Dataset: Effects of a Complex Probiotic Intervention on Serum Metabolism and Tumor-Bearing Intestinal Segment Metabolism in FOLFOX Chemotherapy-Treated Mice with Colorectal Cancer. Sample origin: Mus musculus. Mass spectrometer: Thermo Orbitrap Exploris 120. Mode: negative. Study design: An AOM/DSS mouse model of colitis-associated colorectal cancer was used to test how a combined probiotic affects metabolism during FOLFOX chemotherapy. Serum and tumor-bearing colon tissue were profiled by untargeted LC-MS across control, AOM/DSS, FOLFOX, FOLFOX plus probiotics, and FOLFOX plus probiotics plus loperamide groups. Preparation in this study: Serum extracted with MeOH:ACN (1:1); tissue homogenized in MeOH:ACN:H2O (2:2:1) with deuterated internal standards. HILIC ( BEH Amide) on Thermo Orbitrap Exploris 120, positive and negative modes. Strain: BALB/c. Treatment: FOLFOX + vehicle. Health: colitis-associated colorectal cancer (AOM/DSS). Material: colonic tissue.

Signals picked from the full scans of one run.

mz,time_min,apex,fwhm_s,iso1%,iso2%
671.354,1.92,1.7e5,7,-,-
555.376,1.92,1.6e5,3,-,-
1053.655,1.92,1.5e5,3,-,-
221.011,1.93,1.4e6,5,-,-
973.622,1.93,1.2e6,3,66,-
592.321,1.93,1.1e6,4,27,-
672.333,1.93,1.0e6,4,35,-
596.391,1.93,9.6e5,3,-,-
566.380,1.93,8.0e5,3,-,-
608.295,1.93,7.7e5,3,-,-
307.033,1.93,7.4e5,5,-,-
115.021,1.93,6.6e5,6,-,-
552.328,1.93,6.0e5,3,-,-
1014.451,1.93,5.5e5,3,52,-
696.367,1.93,5.5e5,4,35,-
670.318,1.93,5.4e5,4,-,-
390.168,1.93,4.6e5,3,-,-
453.164,1.93,4.2e5,3,-,-
265.118,1.93,3.1e5,2,-,-
492.307,1.93,2.7e5,3,-,-
682.336,1.93,1.7e5,4,-,-
365.089,1.93,1.7e5,4,-,-
925.732,1.93,1.6e5,5,-,-
1038.449,1.93,1.3e5,3,-,-
543.303,1.94,9.4e5,4,37,-
957.591,1.94,8.7e5,3,-,-
507.221,1.94,8.1e5,3,-,-
215.139,1.94,8.0e5,3,-,-
582.340,1.94,7.5e5,3,-,-
590.305,1.94,6.2e5,3,-,-
541.287,1.94,4.8e5,4,-,-
606.279,1.94,3.9e5,3,-,-
540.329,1.94,2.9e5,4,-,-
282.082,1.94,2.4e5,6,-,-
293.032,1.94,2.4e5,3,-,-
579.243,1.94,2.3e5,4,-,-
257.077,1.94,2.1e5,31,-,-
469.104,1.94,2.0e5,5,-,-
395.059,1.96,1.1e6,7,-,-
933.589,1.96,1.0e6,3,45,-
291.056,1.96,1.0e6,5,20,-
744.357,1.96,8.0e5,3,46,-
931.574,1.96,7.9e5,2,46,-
273.127,1.96,6.5e5,3,-,-
438.124,1.96,5.5e5,3,-,-
565.286,1.96,5.5e5,4,26,-
947.606,1.96,4.9e5,3,53,-
563.269,1.96,4.7e5,3,-,-
353.054,1.96,4.5e5,9,-,-
290.059,1.96,4.3e5,7,-,-
988.437,1.96,4.0e5,3,-,-
212.082,1.96,3.9e5,9,25,-
465.160,1.96,3.3e5,3,-,-
734.372,1.96,3.2e5,3,-,-
346.063,1.96,2.9e5,2,-,-
261.054,1.96,2.7e5,4,-,-
380.089,1.96,2.3e5,6,-,-
289.036,1.96,2.1e5,16,-,-
204.047,1.96,1.5e5,5,-,-
413.289,1.96,1.3e5,9,-,-
377.195,1.97,1.5e6,3,26,-
905.560,1.97,1.4e6,3,-,-
171.027,1.97,1.4e6,8,-,-
604.309,1.97,1.2e6,3,24,-
564.290,1.97,1.2e6,3,-,-
540.365,1.97,9.2e5,3,28,-
570.376,1.97,8.9e5,3,-,-
580.264,1.97,8.1e5,3,56,-
440.191,1.97,7.4e5,3,-,-
644.302,1.97,7.0e5,3,-,-
261.046,1.97,6.0e5,6,-,-
277.023,1.97,5.7e5,9,-,-
475.212,1.97,4.7e5,3,-,-
187.001,1.97,4.5e5,11,-,-
241.092,1.97,4.2e5,4,-,-
742.338,1.97,3.7e5,3,-,-
736.351,1.97,3.0e5,3,-,-
144.066,1.97,2.7e5,3,-,-
550.253,1.97,2.6e5,3,-,-
188.056,1.97,2.0e5,6,-,-
364.178,1.97,1.9e5,3,-,-
360.110,1.97,1.9e5,7,-,-
734.407,1.97,1.7e5,3,-,-
415.305,1.97,1.5e5,7,-,-
367.097,1.97,1.5e5,15,-,-
485.084,1.97,1.5e5,7,-,-
341.004,1.97,1.4e5,7,-,-
335.065,1.97,1.2e5,7,-,-
537.254,1.98,1.4e6,3,30,-
450.261,1.98,1.3e6,3,24,-
187.049,1.98,1.1e6,6,-,-
553.227,1.98,9.9e5,4,-,-
917.597,1.98,4.3e5,3,-,-
732.392,1.98,4.2e5,3,37,-
527.309,1.98,3.2e5,3,-,-
516.274,1.98,3.2e5,3,-,-
534.279,1.98,3.2e5,3,-,-
530.277,1.98,2.9e5,5,-,-
549.290,1.98,2.5e5,3,-,-
133.031,1.98,2.0e5,9,-,-
821.307,1.98,1.8e5,3,-,-
211.082,1.98,1.6e5,3,-,-
134.894,1.99,6.1e5,13,-,-
248.972,1.99,1.4e5,62,-,-
462.297,2.00,1.3e6,3,30,-
368.023,2.00,5.8e5,9,-,-
174.001,2.00,5.7e5,7,-,-
210.037,2.00,3.6e5,11,-,-
189.975,2.00,3.0e5,7,-,-
275.057,2.00,1.9e5,14,-,-
142.050,2.00,1.8e5,3,-,-
352.049,2.01,8.3e5,9,-,-
247.013,2.01,6.2e5,7,-,-
523.275,2.01,4.2e5,3,-,-
171.014,2.01,3.3e5,7,-,-
231.035,2.01,2.8e5,11,-,-
706.377,2.01,2.4e5,3,-,-
501.293,2.01,2.2e5,3,-,-
424.245,2.01,2.1e5,3,-,-
215.048,2.01,2.0e5,9,-,-
158.061,2.01,1.4e5,6,-,-
228.009,2.01,1.4e5,9,-,-
146.982,2.01,1.3e5,7,-,-
279.997,2.01,1.3e5,5,-,-
239.986,2.02,6.4e5,3,-,-
347.036,2.02,3.2e5,3,-,-
249.987,2.02,2.2e5,5,-,-
325.031,2.02,2.1e5,7,-,-
418.108,2.02,1.9e5,3,-,-
307.043,2.02,1.4e5,3,-,-
234.009,2.02,1.4e5,7,-,-
83.025,2.02,1.4e5,7,-,-
450.026,2.02,1.3e5,5,-,-
156.990,2.03,1.3e6,7,-,-
217.002,2.03,1.2e6,7,7,-
201.025,2.03,1.2e6,6,12,12
109.040,2.03,9.4e5,9,-,-
106.041,2.03,7.8e5,22,-,-
349.075,2.03,3.6e5,8,-,-
365.049,2.03,2.5e5,7,-,-
196.047,2.03,2.2e5,3,-,-
136.891,2.03,2.1e5,14,-,-
98.020,2.03,1.9e5,6,-,-
99.021,2.03,1.6e5,24,-,-
121.944,2.03,1.3e5,21,-,-
209.948,2.04,1.3e6,19,-,-
129.019,2.04,5.1e5,50,-,-
119.946,2.04,3.7e5,24,-,-
131.071,2.04,2.5e5,3,-,-
453.001,2.04,1.4e5,7,-,-
257.042,2.04,1.2e5,10,-,-
151.061,2.06,1.5e6,5,6,-
215.053,2.06,7.6e5,3,-,-
185.042,2.06,6.7e5,3,-,-
284.061,2.06,5.2e5,11,-,-
147.066,2.06,5.0e5,3,-,-
231.027,2.06,3.4e5,2,-,-
214.076,2.07,1.2e6,3,-,-
287.056,2.07,1.1e6,3,-,-
607.346,2.07,9.4e5,3,31,-
511.324,2.07,9.3e5,5,35,-
301.072,2.07,5.2e5,3,-,-
491.262,2.07,4.0e5,4,-,-
286.060,2.07,2.6e5,3,-,-
204.067,2.07,2.0e5,4,-,-
554.259,2.07,1.8e5,3,-,-
245.083,2.07,1.8e5,5,-,-
246.991,2.07,1.6e5,3,-,-
249.078,2.08,1.0e6,5,11,-
269.053,2.08,5.1e5,4,-,-
233.077,2.08,3.9e5,4,-,-
248.081,2.08,2.5e5,5,-,-
670.342,2.08,2.5e5,3,-,-
271.050,2.08,2.0e5,4,-,-
549.287,2.08,1.3e5,5,-,-
497.310,2.09,1.5e6,4,27,-
837.547,2.09,5.0e5,3,51,16
465.237,2.09,4.2e5,4,32,31
675.358,2.09,3.3e5,4,40,-
519.292,2.09,3.0e5,4,34,-
241.118,2.09,2.9e5,3,-,-
559.346,2.09,2.5e5,3,-,-
276.074,2.09,2.4e5,5,-,-
559.312,2.09,2.2e5,3,-,-
197.066,2.09,1.9e5,3,-,-
544.206,2.09,1.5e5,5,-,-
900.539,2.09,1.5e5,3,-,-
171.040,2.09,1.4e5,18,-,-
346.044,2.09,1.3e5,6,-,-
581.294,2.09,1.3e5,4,-,-
568.242,2.09,1.2e5,4,-,-
508.230,2.10,1.3e6,5,26,9
506.310,2.10,7.6e5,4,32,-
489.282,2.10,7.0e5,5,29,-
503.266,2.10,5.8e5,4,34,-
505.255,2.10,5.5e5,5,37,-
475.266,2.10,5.1e5,4,24,-
255.159,2.10,5.1e5,4,-,-
491.239,2.10,4.0e5,4,-,-
593.207,2.10,3.7e5,5,27,-
429.260,2.10,3.4e5,5,29,-
481.211,2.10,2.9e5,5,27,42
305.055,2.10,2.5e5,3,-,-
535.265,2.10,2.4e5,5,-,-
853.519,2.10,2.4e5,3,56,-
916.515,2.10,1.8e5,3,-,-
590.233,2.10,1.7e5,5,-,-
368.050,2.10,1.6e5,3,-,-
566.188,2.10,1.6e5,5,-,-
585.326,2.10,1.5e5,4,-,-
574.259,2.10,1.5e5,5,-,-
609.181,2.10,1.4e5,4,-,-
253.143,2.10,1.3e5,3,-,-
114.024,2.10,1.3e5,3,-,-
161.026,2.10,1.2e5,3,-,-
544.266,2.10,1.2e5,3,-,-
678.185,2.10,1.2e5,5,-,-
257.175,2.11,4.7e5,4,12,-
291.043,2.11,4.2e5,4,-,-
392.032,2.11,3.5e5,6,-,-
235.038,2.11,2.6e5,3,-,-
577.233,2.11,2.5e5,5,-,-
354.038,2.11,2.2e5,5,-,-
265.118,2.11,2.1e5,3,-,-
213.066,2.11,1.7e5,4,-,-
204.012,2.11,1.5e5,6,-,-
445.234,2.11,1.4e5,5,-,-
528.292,2.11,1.3e5,4,-,-
128.959,2.11,1.2e5,7,-,-
98.027,2.12,3.5e5,8,-,-
339.012,2.12,2.2e5,3,-,-
247.042,2.12,1.9e5,5,-,-
98.029,2.12,1.8e5,5,-,-
496.303,2.12,1.6e5,4,-,-
117.055,2.12,1.4e5,5,-,-
191.082,2.13,2.8e5,3,-,-
217.052,2.13,2.3e5,5,-,-
211.946,2.13,1.8e5,18,-,-
210.949,2.13,1.5e5,13,-,-
327.217,2.13,1.2e5,3,-,-
352.077,2.14,3.9e5,5,19,-
188.971,2.14,2.6e5,7,-,-
289.082,2.14,1.8e5,4,-,-
227.082,2.14,1.6e5,4,-,-
205.961,2.14,1.2e5,5,-,-
183.001,2.14,1.2e5,15,-,-
201.124,2.16,6.8e5,3,-,-
172.993,2.16,1.7e5,7,-,-
129.975,2.16,1.2e5,5,-,-
129.030,2.17,8.2e5,4,-,-
202.987,2.17,4.6e5,9,-,-
187.009,2.17,4.1e5,9,23,-
86.024,2.17,4.0e5,4,-,-
225.926,2.17,2.6e5,15,-,-
231.134,2.17,1.6e5,3,-,-
141.016,2.18,1.1e6,3,-,-
221.092,2.18,5.8e5,3,13,-
251.103,2.18,4.5e5,4,11,-
288.083,2.18,2.5e5,3,-,-
340.068,2.18,1.6e5,3,-,-
342.058,2.18,1.5e5,3,-,-
306.057,2.19,1.1e6,4,9,-
127.001,2.19,7.7e5,17,-,-
328.039,2.19,6.9e5,4,12,-
344.012,2.19,2.5e5,4,-,-
142.975,2.19,2.4e5,15,-,-
305.073,2.19,2.3e5,3,-,-
153.030,2.19,2.2e5,4,-,-
206.045,2.19,2.2e5,3,-,-
325.064,2.19,1.3e5,3,-,-
278.054,2.19,1.3e5,4,-,-
204.029,2.20,1.0e6,4,11,-
302.098,2.20,2.5e5,4,-,-
259.012,2.20,2.4e5,3,-,-
98.020,2.20,1.7e5,12,-,-
267.025,2.20,1.6e5,3,-,-
393.161,2.20,1.4e5,4,-,-
237.007,2.20,1.2e5,35,-,-
261.006,2.21,5.9e5,3,-,-
157.025,2.21,1.6e5,20,-,-
282.988,2.21,1.6e5,3,-,-
211.072,2.21,1.4e5,12,-,-
298.962,2.21,1.4e5,3,-,-
330.166,2.21,1.3e5,6,-,-
229.082,2.21,1.2e5,12,-,-
167.013,2.21,1.2e5,4,-,-
336.060,2.21,1.2e5,8,-,-
126.019,2.22,9.5e5,11,5,-
229.007,2.22,4.8e5,10,-,-
82.029,2.22,1.6e5,12,-,-
252.978,2.24,3.6e5,4,-,-
315.973,2.24,3.0e5,4,-,-
268.952,2.24,2.8e5,4,-,-
353.929,2.24,2.6e5,4,-,-
337.955,2.24,1.5e5,4,-,-
331.947,2.24,1.5e5,4,-,-
101.980,2.25,1.9e5,21,-,-
255.046,2.25,1.5e5,35,-,-
172.097,2.27,1.8e5,4,-,-
190.071,2.27,1.7e5,4,-,-
162.939,2.28,6.3e5,34,-,-
143.991,2.28,5.2e5,25,-,-
765.441,2.28,1.8e5,4,53,-
159.965,2.28,1.6e5,17,-,-
222.951,2.30,3.6e5,21,-,-
206.974,2.30,3.2e5,22,11,15
240.035,2.30,1.9e5,26,-,-
278.087,2.31,1.1e6,8,11,-
314.064,2.31,1.0e6,8,12,30
260.077,2.31,3.4e5,8,15,-
100.040,2.31,1.7e5,8,-,-
572.297,2.31,1.5e5,3,-,-
568.266,2.32,4.1e5,3,27,-
351.139,2.32,3.2e5,3,-,-
215.027,2.32,2.9e5,3,-,-
319.113,2.32,1.7e5,5,-,-
212.053,2.32,1.7e5,4,-,-
180.027,2.32,1.6e5,12,-,-
301.979,2.32,1.6e5,14,-,-
261.007,2.32,1.4e5,3,-,-
98.020,2.32,1.4e5,12,-,-
288.039,2.32,1.3e5,4,-,-
172.957,2.32,1.3e5,39,-,-
251.103,2.33,1.0e6,4,13,-
119.034,2.33,9.1e5,8,5,-
220.082,2.33,7.5e5,7,8,-
280.103,2.33,3.5e5,6,14,-
544.266,2.33,3.0e5,3,-,-
231.134,2.33,1.4e5,4,-,-
646.320,2.34,2.1e5,3,62,-
212.023,2.34,1.9e5,3,-,-
643.287,2.34,1.6e5,3,-,-
523.285,2.34,1.5e5,3,-,-
101.060,2.34,1.2e5,4,-,-
242.051,2.35,3.9e5,10,-,-
258.074,2.35,3.4e5,4,-,-
704.264,2.35,3.0e5,3,28,-
701.289,2.35,2.1e5,3,-,-
578.344,2.35,1.9e5,3,-,-
720.238,2.35,1.5e5,3,-,-
222.097,2.36,9.6e5,4,8,-
236.078,2.36,8.0e5,4,8,-
299.073,2.36,2.2e5,4,-,-
520.266,2.36,2.1e5,3,-,-
495.271,2.36,1.6e5,4,-,-
192.052,2.36,1.4e5,4,-,-
597.302,2.37,2.8e5,3,-,-
188.082,2.39,2.2e5,4,-,-
225.054,2.39,1.5e5,7,-,-
158.988,2.39,1.4e5,33,-,-
550.313,2.39,1.4e5,3,-,-
595.287,2.40,1.2e6,3,29,-
251.014,2.40,3.5e5,5,-,-
229.032,2.40,3.0e5,4,-,-
546.279,2.41,7.0e5,3,25,-
609.275,2.41,5.2e5,3,23,-
562.253,2.41,4.5e5,3,30,-
625.248,2.41,3.9e5,3,28,-
267.992,2.41,2.9e5,6,-,-
647.231,2.41,2.0e5,3,-,-
631.257,2.41,1.8e5,3,-,-
140.010,2.41,1.6e5,7,-,-
606.288,2.41,1.4e5,3,-,-
522.282,2.42,8.5e5,3,27,-
381.006,2.42,1.8e5,10,-,-
286.002,2.42,1.7e5,13,-,-
98.028,2.42,1.6e5,16,-,-
510.282,2.42,1.3e5,3,-,-
219.977,2.43,7.0e5,21,-,-
203.999,2.43,4.5e5,16,11,-
283.028,2.43,4.1e5,12,17,13
299.005,2.43,3.3e5,12,-,-
795.451,2.43,3.0e5,3,44,-
236.991,2.43,2.1e5,15,-,-
359.013,2.43,1.8e5,10,-,-
396.981,2.43,1.3e5,10,-,-
383.980,2.43,1.3e5,12,-,-
365.030,2.43,1.3e5,9,-,-
496.266,2.44,4.0e5,3,-,-
134.047,2.44,3.3e5,22,-,-
75.008,2.45,8.6e5,9,-,-
681.321,2.45,5.0e5,3,-,-
684.296,2.45,4.3e5,3,-,-
697.295,2.45,2.9e5,3,-,-
201.087,2.45,2.8e5,4,-,-
700.269,2.45,2.7e5,3,-,-
243.159,2.45,2.2e5,5,-,-
300.038,2.45,1.6e5,6,-,-
358.168,2.45,1.5e5,4,-,-
303.093,2.46,1.3e6,7,-,-
306.082,2.46,1.2e6,4,22,14
262.047,2.46,8.7e5,4,13,-
351.131,2.46,4.2e5,3,-,-
411.139,2.46,4.2e5,3,-,-
404.061,2.46,4.0e5,3,20,-
206.045,2.46,3.7e5,8,-,-
309.057,2.46,3.7e5,4,-,-
349.099,2.46,3.5e5,15,-,-
201.124,2.46,3.5e5,4,-,-
388.085,2.46,3.0e5,4,30,-
